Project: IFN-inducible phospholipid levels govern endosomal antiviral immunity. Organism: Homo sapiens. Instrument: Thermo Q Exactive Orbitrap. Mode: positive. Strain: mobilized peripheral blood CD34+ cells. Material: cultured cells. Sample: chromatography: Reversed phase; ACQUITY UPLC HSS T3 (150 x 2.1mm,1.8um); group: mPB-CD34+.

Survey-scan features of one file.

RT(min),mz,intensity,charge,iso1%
6.42,716.5519,7.5e4,1,41
6.42,487.3607,2.8e4,1,29
6.42,523.4321,2.1e4,-,-
6.42,463.1307,1.9e4,-,-
6.42,485.1128,1.9e4,-,-
6.42,297.0825,1.3e4,-,-
6.42,223.0638,1.2e4,-,-
6.42,904.6929,8.6e3,-,-
6.42,196.1811,7.0e3,-,-
6.42,285.2425,6.7e3,-,-
6.42,285.2254,6.6e3,-,-
6.43,428.3849,1.0e5,1,25
6.43,412.3900,4.5e4,1,28
6.43,267.2319,9.5e3,-,-
6.43,474.2685,8.4e3,-,-
6.43,231.1858,8.1e3,-,-
6.43,295.2268,7.6e3,-,-
6.43,319.2994,7.3e3,-,-
6.43,237.2217,6.7e3,-,-
6.43,186.1854,6.7e3,-,-
6.45,336.3261,7.1e4,-,-
6.45,392.3135,2.4e4,-,-
6.45,376.3187,1.7e4,-,-
6.45,235.2500,1.1e4,-,-
6.46,127.1270,1.3e4,-,-
6.46,459.3083,1.2e4,-,-
6.46,554.4262,1.0e4,-,-
6.46,357.3476,9.6e3,-,-
6.46,302.9743,6.9e3,-,-
6.48,464.3586,2.3e4,-,-
6.48,505.3848,1.6e4,-,-
6.48,480.4091,1.5e4,-,-
6.49,672.5256,1.0e5,1,36
6.49,480.3087,7.3e4,1,33
6.49,402.3578,3.9e4,1,33
6.49,249.2668,7.5e3,-,-
6.51,443.3344,7.6e4,1,24
6.51,285.2424,7.5e3,-,-
6.52,479.4057,5.8e4,-,-
6.52,275.2583,2.2e4,-,-
6.52,755.5312,1.5e4,-,-
6.52,508.4574,1.4e4,-,-
6.52,346.3317,1.1e4,-,-
6.52,421.3520,1.1e4,-,-
6.52,185.1924,8.7e3,-,-
6.52,196.1891,6.5e3,-,-
6.54,132.1336,2.2e4,-,-
6.54,182.1654,7.0e3,-,-
6.55,374.3030,2.3e4,-,-
6.55,439.4257,1.6e4,-,-
6.55,684.3957,1.2e4,-,-
6.55,453.4414,1.0e4,-,-
6.55,855.5854,1.0e4,-,-
6.55,171.1323,8.7e3,-,-
6.55,340.3939,8.5e3,-,-
6.57,352.3211,8.2e4,1,22
6.57,733.5182,1.6e4,2,112
6.57,510.4004,8.7e3,-,-
6.57,201.9758,7.2e3,-,-
6.57,636.4585,6.8e3,-,-
6.58,195.0879,9.2e3,-,-
6.60,711.5051,2.5e4,2,87
6.60,589.3275,1.5e4,-,-
6.60,184.8891,6.9e3,-,-
6.61,372.3473,7.1e4,1,23
6.61,399.3083,3.0e4,1,23
6.61,464.4312,1.2e4,-,-
6.61,361.3659,9.1e3,-,-
6.61,456.3515,8.7e3,-,-
6.61,158.1177,8.6e3,-,-
6.61,157.0973,6.8e3,-,-
6.64,394.3529,9.8e4,1,24
6.64,435.3794,8.5e4,1,25
6.64,377.3263,2.9e4,-,-
6.64,674.4829,1.2e4,-,-
6.64,141.1341,1.1e4,-,-
6.64,768.5375,8.2e3,-,-
6.64,239.9778,7.6e3,-,-
6.64,433.3317,7.5e3,-,-
6.64,181.0332,7.4e3,-,-
6.64,167.0340,6.8e3,-,-
6.64,689.4921,3.5e4,2,57
6.64,343.2844,7.8e3,-,-
6.64,257.2671,7.7e3,-,-
6.67,141.1329,1.8e4,-,-
6.67,127.1268,1.7e4,-,-
6.67,376.3980,1.4e4,-,-
6.67,155.1069,7.5e3,-,-
6.67,183.1773,6.8e3,-,-
6.67,144.9276,1.4e4,-,-
6.70,667.4788,3.2e4,2,67
6.70,805.5391,1.1e4,2,84
6.70,249.2670,8.0e3,-,-
6.70,420.3320,4.1e4,1,24
6.70,399.3262,1.6e4,-,-
6.70,541.4690,1.2e4,-,-
6.70,724.5120,1.2e4,-,-
6.70,362.9573,7.9e3,-,-
6.73,645.4660,4.5e4,2,54
6.73,650.4391,4.3e4,1,42
6.73,461.3587,3.5e4,1,20
6.73,784.0285,1.0e4,-,-
6.73,132.1342,1.9e4,-,-
6.73,504.3906,1.7e4,-,-
6.73,761.5134,8.9e3,-,-
6.73,628.9587,8.5e3,-,-
6.73,263.2372,8.0e3,-,-
6.73,362.3823,7.7e3,-,-
6.73,286.2490,7.4e3,-,-
6.73,282.9497,6.8e3,-,-
6.73,237.2216,6.5e3,-,-
6.76,225.2325,1.3e4,-,-
6.76,623.4528,4.5e4,2,73
6.76,391.3531,4.2e4,1,25
6.76,350.3266,1.8e4,-,-
6.76,151.0967,1.2e4,-,-
6.76,280.2637,1.1e4,-,-
6.76,545.4025,9.2e3,-,-
6.76,200.2010,8.5e3,-,-
6.79,132.1332,2.8e4,-,-
6.79,680.4858,1.7e4,-,-
6.79,802.5882,1.5e4,-,-
6.79,561.3763,9.9e3,-,-
6.79,273.1673,7.3e3,-,-
6.79,417.3367,3.5e4,-,-
6.79,435.3474,1.5e4,-,-
6.79,457.3291,1.2e4,-,-
6.79,288.2535,9.1e3,-,-
6.79,143.1180,9.1e3,-,-
6.79,132.1222,8.7e3,-,-
6.79,238.2280,7.5e3,-,-
6.79,218.1906,6.6e3,-,-
6.82,601.4398,4.9e4,2,70
6.82,333.3003,1.3e4,-,-
6.82,740.0010,9.5e3,-,-
6.82,450.9365,7.1e3,-,-
6.82,183.1795,6.5e3,-,-
6.82,398.3630,5.5e4,1,24
6.82,688.4987,4.4e4,1,40
6.82,155.1480,2.4e4,-,-
6.82,389.4102,1.4e4,-,-
6.82,157.0973,6.7e3,-,-
6.82,225.1487,6.6e3,-,-
6.85,375.3946,5.2e4,-,-
6.85,758.5620,2.2e4,-,-
6.85,818.6196,1.5e4,-,-
6.85,249.2433,8.9e3,-,-
6.85,332.8941,7.3e3,-,-
6.85,156.0788,7.1e3,-,-
6.85,221.2113,7.1e3,-,-
6.85,717.9882,6.9e3,-,-
6.85,292.8761,6.5e3,-,-
6.86,579.4268,4.8e4,2,79
6.86,501.3761,2.9e4,-,-
6.86,537.4476,1.7e4,-,-
6.86,374.3030,1.0e4,-,-
6.86,237.1375,8.4e3,-,-
6.86,695.4740,8.1e3,-,-
6.86,181.0333,8.0e3,-,-
6.86,211.1937,7.7e3,-,-
6.86,210.1969,7.7e3,-,-
6.86,302.9742,7.5e3,-,-
6.86,644.9323,6.5e3,-,-
6.88,636.4601,2.2e4,-,-
6.88,127.1281,1.2e4,-,-
6.88,517.3508,1.2e4,-,-
6.88,132.1466,7.7e3,-,-
6.89,155.1490,1.9e4,-,-
6.89,164.1283,1.3e4,-,-
6.89,239.2007,9.5e3,-,-
6.89,169.1775,9.1e3,-,-
6.89,201.9758,8.2e3,-,-
6.89,262.1501,7.5e3,-,-
6.91,714.5372,2.1e4,-,-
6.91,197.2108,9.9e3,-,-
6.91,551.3549,7.6e3,-,-
6.91,311.2569,7.5e3,-,-
6.91,183.1942,6.8e3,-,-
6.92,557.4137,3.6e4,2,72
6.92,774.5935,2.6e4,1,46
6.92,614.4474,2.5e4,2,52
6.92,216.0909,7.8e3,-,-
6.92,227.2119,7.6e3,-,-
6.94,446.3473,7.7e3,-,-
6.95,535.4004,3.4e4,2,57
6.95,239.9777,8.3e3,-,-
6.95,338.3417,7.9e3,-,-
6.95,151.1232,7.1e3,-,-
6.95,362.3818,6.8e3,-,-
6.95,311.2945,6.8e3,-,-
6.97,654.3321,6.3e4,1,36
6.97,493.4214,5.1e4,1,33
6.97,637.3055,4.0e4,1,42
6.97,132.1334,2.7e4,-,-
6.97,695.3585,2.4e4,-,-
6.97,592.4339,2.2e4,-,-
6.97,220.9711,1.2e4,-,-
6.97,1052.7667,9.9e3,-,-
6.97,351.0016,7.0e3,-,-
6.97,232.1447,6.9e3,-,-
